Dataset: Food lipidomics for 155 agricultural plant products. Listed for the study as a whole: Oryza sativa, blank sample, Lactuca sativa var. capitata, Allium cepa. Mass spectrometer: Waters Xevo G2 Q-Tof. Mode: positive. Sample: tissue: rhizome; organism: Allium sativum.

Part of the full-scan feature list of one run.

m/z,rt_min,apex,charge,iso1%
872.785,9.46,2.8e2,-,-
961.910,9.46,2.6e2,-,-
866.804,9.46,2.4e2,-,-
1035.927,9.46,2.3e2,-,-
171.143,9.46,2.3e2,-,-
149.931,9.46,6.4e2,-,-
974.908,9.46,5.3e2,-,-
959.894,9.46,5.0e2,-,-
392.293,9.46,4.4e2,-,-
981.882,9.46,2.6e2,-,-
936.808,9.47,5.6e2,-,-
737.673,9.47,4.8e2,-,-
700.602,9.47,3.5e2,-,-
156.113,9.47,2.8e2,-,-
714.511,9.47,2.7e2,-,-
1000.886,9.47,2.6e2,-,-
783.523,9.47,2.6e2,-,-
933.854,9.47,7.5e2,-,-
990.955,9.47,3.7e2,-,-
909.799,9.47,3.0e2,-,-
830.770,9.48,3.6e2,1,50
994.886,9.48,4.2e2,-,-
959.876,9.48,3.7e2,-,-
810.761,9.48,2.8e2,-,-
114.090,9.48,2.5e2,-,-
981.858,9.48,2.4e2,-,-
167.031,9.49,4.6e2,-,-
758.566,9.49,2.3e2,-,-
1047.971,9.49,2.3e2,-,-
142.123,9.49,4.0e2,-,-
867.817,9.49,2.4e2,-,-
699.623,9.49,2.3e2,-,-
338.345,9.49,2.7e2,-,-
217.104,9.49,2.4e2,-,-
946.880,9.50,7.2e2,-,-
935.801,9.50,6.9e2,-,-
137.108,9.50,3.4e2,-,-
998.893,9.51,5.4e2,1,43
207.161,9.51,2.4e2,-,-
1011.880,9.51,6.7e2,-,-
450.359,9.51,2.9e2,-,-
139.117,9.51,2.5e2,-,-
944.872,9.51,2.5e2,-,-
188.956,9.52,7.9e2,-,-
128.106,9.52,3.9e2,-,-
129.103,9.52,3.1e2,-,-
149.025,9.52,4.2e2,-,-
735.683,9.52,3.6e2,-,-
183.151,9.52,6.1e2,-,-
1038.900,9.52,3.1e2,-,-
708.653,9.52,2.4e2,-,-
942.859,9.52,2.4e2,-,-
1039.904,9.53,3.8e2,-,-
392.284,9.53,3.7e2,-,-
1084.930,9.53,2.8e2,-,-
973.813,9.53,5.8e2,-,-
758.559,9.53,3.6e2,-,-
995.893,9.53,3.1e2,-,-
892.844,9.54,5.8e2,-,-
147.926,9.54,3.6e2,-,-
427.382,9.54,5.0e2,-,-
167.035,9.54,4.8e2,-,-
893.821,9.54,3.2e2,-,-
737.666,9.54,2.5e2,-,-
149.931,9.55,8.3e2,-,-
151.120,9.55,4.2e2,-,-
1039.922,9.55,4.1e2,-,-
1036.899,9.55,2.6e2,-,-
796.740,9.55,2.3e2,-,-
1009.917,9.55,9.1e2,-,-
1052.930,9.55,3.1e2,-,-
428.386,9.55,2.6e2,-,-
209.083,9.55,2.5e2,-,-
188.960,9.56,8.2e2,-,-
996.895,9.56,5.5e2,-,-
893.838,9.56,5.1e2,-,-
301.217,9.56,4.2e2,-,-
994.868,9.56,3.5e2,-,-
758.570,9.56,2.8e2,-,-
975.819,9.56,2.8e2,-,-
973.912,9.56,2.5e2,-,-
972.888,9.57,5.6e2,-,-
427.373,9.57,4.6e2,-,-
971.831,9.57,3.3e2,-,-
1087.931,9.57,2.6e2,-,-
279.152,9.57,2.4e2,-,-
1012.910,9.59,6.6e2,1,52
155.117,9.60,5.8e2,-,-
411.403,9.60,5.6e2,-,-
1086.961,9.61,7.9e2,-,-
412.399,9.62,2.4e2,-,-
1014.892,9.62,2.4e2,-,-
977.793,9.63,6.1e2,1,65
1024.908,9.63,4.7e2,-,-
1035.915,9.63,2.9e2,1,66
1011.899,9.63,2.4e2,-,-
1031.888,9.64,2.8e2,-,-
961.928,9.65,2.6e2,-,-
1029.921,9.65,2.4e2,-,-
961.880,9.66,9.1e2,-,-
931.846,9.66,4.2e2,-,-
758.574,9.66,3.6e2,-,-
970.858,9.66,3.5e2,-,-
1001.902,9.66,2.8e2,-,-
411.396,9.67,6.0e2,-,-
251.181,9.67,4.5e2,-,-
450.352,9.67,4.1e2,-,-
338.346,9.67,3.0e2,-,-
880.841,9.68,2.5e2,-,-
932.877,9.68,2.3e2,-,-
947.876,9.68,4.6e2,-,-
209.086,9.68,2.4e2,-,-
923.784,9.69,5.5e2,-,-
1034.946,9.69,3.0e2,-,-
939.786,9.69,2.8e2,-,-
111.093,9.69,2.3e2,-,-
924.807,9.69,3.9e2,-,-
1073.982,9.69,3.6e2,-,-
207.156,9.69,3.3e2,-,-
199.168,9.69,3.2e2,-,-
279.162,9.69,2.6e2,-,-
151.120,9.70,4.4e2,-,-
139.122,9.70,4.1e2,-,-
427.387,9.70,3.4e2,-,-
1073.941,9.70,2.6e2,-,-
973.874,9.70,2.6e2,-,-
690.507,9.71,3.8e2,-,-
392.289,9.71,3.5e2,-,-
183.147,9.72,5.6e2,-,-
171.150,9.72,4.9e2,-,-
714.497,9.72,2.3e2,-,-
714.510,9.72,3.3e2,-,-
970.882,9.73,5.6e2,-,-
987.933,9.73,3.5e2,-,-
1012.899,9.73,2.9e2,-,-
427.383,9.73,5.6e2,-,-
970.864,9.73,4.8e2,-,-
949.833,9.73,2.5e2,-,-
959.870,9.74,8.0e2,1,58
920.854,9.74,6.0e2,-,-
167.036,9.74,3.4e2,-,-
450.356,9.74,4.0e2,-,-
190.958,9.75,7.3e2,-,-
279.157,9.75,6.2e2,-,-
151.121,9.75,5.1e2,-,-
1009.897,9.75,2.9e2,-,-
907.855,9.75,9.1e2,-,-
188.961,9.75,8.7e2,-,-
128.109,9.75,4.6e2,-,-
301.222,9.75,3.9e2,-,-
690.514,9.75,3.2e2,-,-
427.372,9.76,7.4e2,-,-
947.884,9.76,4.8e2,-,-
301.216,9.76,3.7e2,-,-
972.906,9.76,3.2e2,-,-
158.156,9.76,2.8e2,-,-
948.885,9.76,9.2e2,-,-
207.163,9.76,4.9e2,-,-
128.105,9.76,4.2e2,-,-
768.693,9.76,3.8e2,-,-
690.500,9.76,3.0e2,-,-
183.150,9.77,4.7e2,-,-
155.119,9.77,4.1e2,-,-
1008.888,9.77,3.5e2,-,-
209.083,9.77,3.2e2,-,-
1052.915,9.77,3.8e2,-,-
933.880,9.77,3.5e2,-,-
129.103,9.77,3.1e2,-,-
920.841,9.77,2.9e2,-,-
998.876,9.77,2.4e2,-,-
1010.897,9.78,7.1e2,-,-
1026.954,9.78,4.2e2,-,-
279.160,9.78,4.1e2,-,-
207.140,9.78,3.7e2,-,-
987.832,9.78,3.6e2,-,-
934.866,9.78,3.0e2,-,-
188.960,9.79,7.1e2,-,-
125.107,9.79,6.0e2,-,-
1026.912,9.79,3.5e2,1,59
848.764,9.79,3.1e2,-,-
1053.915,9.79,2.6e2,-,-
139.124,9.79,5.5e2,-,-
1010.915,9.79,4.8e2,-,-
338.339,9.79,4.1e2,-,-
908.855,9.79,2.8e2,-,-
137.108,9.79,2.5e2,-,-
149.932,9.80,9.0e2,-,-
986.899,9.80,5.5e2,-,-
142.123,9.80,2.7e2,-,-
911.818,9.80,2.4e2,-,-
907.870,9.80,6.2e2,-,-
958.844,9.80,2.7e2,-,-
998.910,9.81,6.1e2,-,-
167.035,9.81,5.7e2,-,-
190.957,9.82,7.7e2,-,-
1040.937,9.82,5.8e2,-,-
149.925,9.82,2.9e2,-,-
991.822,9.82,2.4e2,-,-
427.385,9.82,4.5e2,-,-
170.135,9.83,6.1e2,-,-
1000.896,9.83,4.8e2,-,-
1038.913,9.83,2.8e2,1,67
948.869,9.83,2.5e2,-,-
996.890,9.84,8.6e2,-,-
1014.962,9.84,3.8e2,-,-
1038.937,9.84,2.4e2,-,-
996.868,9.84,6.0e2,-,-
1041.938,9.84,4.1e2,-,-
155.111,9.84,3.6e2,-,-
782.567,9.84,3.4e2,-,-
1086.960,9.85,6.2e2,1,78
991.807,9.85,5.7e2,1,51
1072.922,9.85,3.3e2,-,-
1101.978,9.85,3.2e2,-,-
975.923,9.86,4.3e2,-,-
690.508,9.86,3.4e2,-,-
128.111,9.86,2.7e2,-,-
996.909,9.87,6.0e2,-,-
986.897,9.87,5.0e2,-,-
1040.958,9.87,3.5e2,-,-
1042.908,9.88,4.9e2,-,-
984.913,9.88,3.2e2,-,-
207.155,9.88,3.2e2,-,-
1026.903,9.88,3.1e2,-,-
714.516,9.88,2.3e2,-,-
1045.904,9.89,3.7e2,-,-
183.140,9.89,2.4e2,-,-
1048.956,9.90,4.4e2,1,104
962.895,9.90,2.3e2,-,-
947.897,9.91,4.0e2,-,-
976.914,9.91,3.5e2,-,-
1063.941,9.91,3.5e2,-,-
946.880,9.92,7.1e2,-,-
1048.931,9.92,4.6e2,-,-
898.824,9.92,2.9e2,-,-
153.127,9.92,2.7e2,-,-
1026.916,9.93,2.9e2,-,-
171.152,9.94,5.1e2,-,-
450.356,9.94,3.0e2,-,-
1088.973,9.94,3.0e2,-,-
987.888,9.94,2.7e2,-,-
171.130,9.94,2.3e2,-,-
183.148,9.95,5.5e2,-,-
1028.929,9.95,4.0e2,1,99
1100.967,9.95,2.4e2,-,-
1002.909,9.96,8.1e2,1,58
963.833,9.96,6.6e2,-,-
953.784,9.96,2.6e2,-,-
137.107,9.96,2.5e2,-,-
1014.916,9.96,7.1e2,-,-
142.120,9.96,6.6e2,-,-
1003.927,9.96,5.0e2,-,-
149.030,9.96,4.7e2,-,-
1001.892,9.96,4.4e2,-,-
1074.991,9.96,3.5e2,-,-
946.863,9.96,3.3e2,-,-
219.177,9.97,3.5e2,-,-
964.820,9.97,3.2e2,-,-
1025.931,9.97,2.6e2,-,-
197.164,9.97,2.4e2,-,-
147.930,9.97,7.5e2,-,-
988.912,9.97,6.6e2,-,-
987.909,9.97,5.4e2,-,-
279.156,9.97,4.6e2,-,-
392.294,9.97,4.3e2,-,-
1074.940,9.97,3.8e2,-,-
156.141,9.97,3.7e2,-,-
167.035,9.97,3.0e2,-,-
188.955,9.98,8.8e2,-,-
151.124,9.98,5.2e2,-,-
1012.927,9.98,4.0e2,-,-
155.121,9.98,2.4e2,-,-
125.107,9.98,2.3e2,-,-
147.933,9.98,7.0e2,-,-
199.168,9.98,4.0e2,-,-
1076.971,9.98,2.3e2,-,-
961.851,9.99,7.1e2,-,-
149.931,9.99,6.3e2,-,-
1022.924,9.99,2.9e2,-,-
151.120,9.99,5.6e2,-,-
1028.945,9.99,5.1e2,1,49
1074.970,9.99,3.0e2,-,-
149.929,9.99,5.8e2,-,-
392.282,9.99,5.3e2,-,-
1028.922,9.99,4.2e2,-,-
188.959,10.00,6.6e2,-,-
921.841,10.00,3.3e2,-,-
962.905,10.00,2.6e2,-,-
183.152,10.01,7.3e2,-,-
279.154,10.01,4.1e2,-,-
158.154,10.01,3.2e2,-,-
301.212,10.02,4.9e2,-,-
963.804,10.02,2.8e2,-,-
974.881,10.02,2.5e2,-,-
234.055,10.03,4.9e2,-,-
1038.937,10.03,4.7e2,-,-
392.289,10.03,3.9e2,-,-
920.858,10.03,8.6e2,-,-
997.916,10.03,6.9e2,-,-
207.158,10.03,5.2e2,-,-
998.899,10.03,3.5e2,-,-
427.378,10.04,5.8e2,-,-
338.341,10.04,4.8e2,-,-
946.897,10.04,4.5e2,-,-
872.749,10.04,2.7e2,-,-
128.109,10.04,5.6e2,-,-
171.155,10.04,4.9e2,-,-
156.116,10.04,4.8e2,-,-
962.909,10.04,2.7e2,-,-
169.137,10.05,8.2e2,-,-
167.035,10.05,4.9e2,-,-
147.930,10.05,7.2e2,-,-
155.118,10.05,3.4e2,-,-
1006.805,10.05,2.6e2,-,-
149.933,10.06,6.5e2,-,-
190.963,10.06,6.4e2,-,-
1054.962,10.06,3.2e2,-,-
219.177,10.06,2.7e2,-,-
309.220,10.07,6.0e2,-,-
1052.978,10.07,2.5e2,-,-
1011.907,10.07,6.1e2,-,-
1010.911,10.07,5.6e2,-,-
427.392,10.07,4.1e2,-,-
279.169,10.07,2.4e2,-,-
998.912,10.08,6.6e2,-,-
1055.943,10.08,6.0e2,1,31
999.936,10.08,2.8e2,-,-
989.864,10.09,6.1e2,-,-
998.895,10.09,5.1e2,-,-
199.171,10.09,3.0e2,-,-
1100.977,10.10,6.9e2,1,49
183.147,10.10,4.8e2,-,-
251.185,10.10,4.3e2,-,-
207.165,10.10,4.0e2,-,-
1102.991,10.10,3.2e2,-,-
1116.016,10.10,2.8e2,-,-
1006.828,10.10,2.4e2,-,-
989.906,10.13,6.5e2,-,-
251.132,10.13,3.6e2,-,-
1059.022,10.14,4.3e2,-,-
279.165,10.14,2.7e2,-,-
1101.005,10.14,2.6e2,-,-
999.916,10.14,4.1e2,-,-
690.503,10.14,3.8e2,-,-
155.120,10.14,3.8e2,-,-
171.148,10.14,3.8e2,-,-
301.214,10.14,2.3e2,-,-
952.840,10.15,5.1e2,-,-
1056.923,10.15,3.0e2,-,-
338.343,10.15,2.5e2,-,-
974.868,10.15,3.5e2,-,-
392.287,10.15,2.9e2,-,-
959.885,10.15,2.9e2,-,-
165.140,10.15,2.6e2,-,-
188.959,10.16,8.0e2,-,-
149.026,10.16,7.8e2,-,-
128.113,10.16,6.1e2,-,-
1062.973,10.16,5.7e2,-,-
975.909,10.16,5.1e2,-,-
114.093,10.16,5.1e2,-,-
758.559,10.16,2.4e2,-,-
951.850,10.16,5.2e2,-,-
1013.930,10.17,9.3e2,-,-
1063.992,10.17,4.6e2,-,-
961.880,10.17,3.5e2,-,-
1010.928,10.17,3.3e2,-,-
171.152,10.17,4.6e2,-,-
1016.927,10.17,4.3e2,-,-
1076.989,10.17,3.3e2,-,-
251.191,10.18,5.8e2,-,-
301.218,10.18,3.9e2,-,-
952.865,10.18,2.4e2,-,-
1000.920,10.18,5.9e2,-,-
949.892,10.18,4.9e2,-,-
1089.967,10.18,4.8e2,-,-
151.125,10.18,4.7e2,-,-
990.930,10.18,3.0e2,-,-
975.929,10.19,6.6e2,-,-
338.346,10.19,3.9e2,-,-
908.853,10.19,6.8e2,-,-
243.018,10.19,2.6e2,-,-
199.173,10.19,2.3e2,-,-
151.121,10.20,8.4e2,-,-
1015.926,10.20,5.8e2,-,-
1042.943,10.20,4.3e2,-,-
977.855,10.20,3.8e2,-,-
181.125,10.20,2.3e2,-,-
167.036,10.21,7.0e2,-,-
111.092,10.21,4.0e2,-,-
998.920,10.21,3.3e2,-,-
206.155,10.21,3.3e2,-,-
935.885,10.21,3.2e2,-,-
1013.918,10.21,7.2e2,-,-
872.774,10.21,4.4e2,-,-
156.140,10.21,2.4e2,-,-
427.379,10.22,5.7e2,-,-
139.118,10.22,5.1e2,-,-
1088.970,10.22,5.2e2,-,-
199.167,10.22,3.5e2,-,-
142.123,10.22,2.5e2,-,-
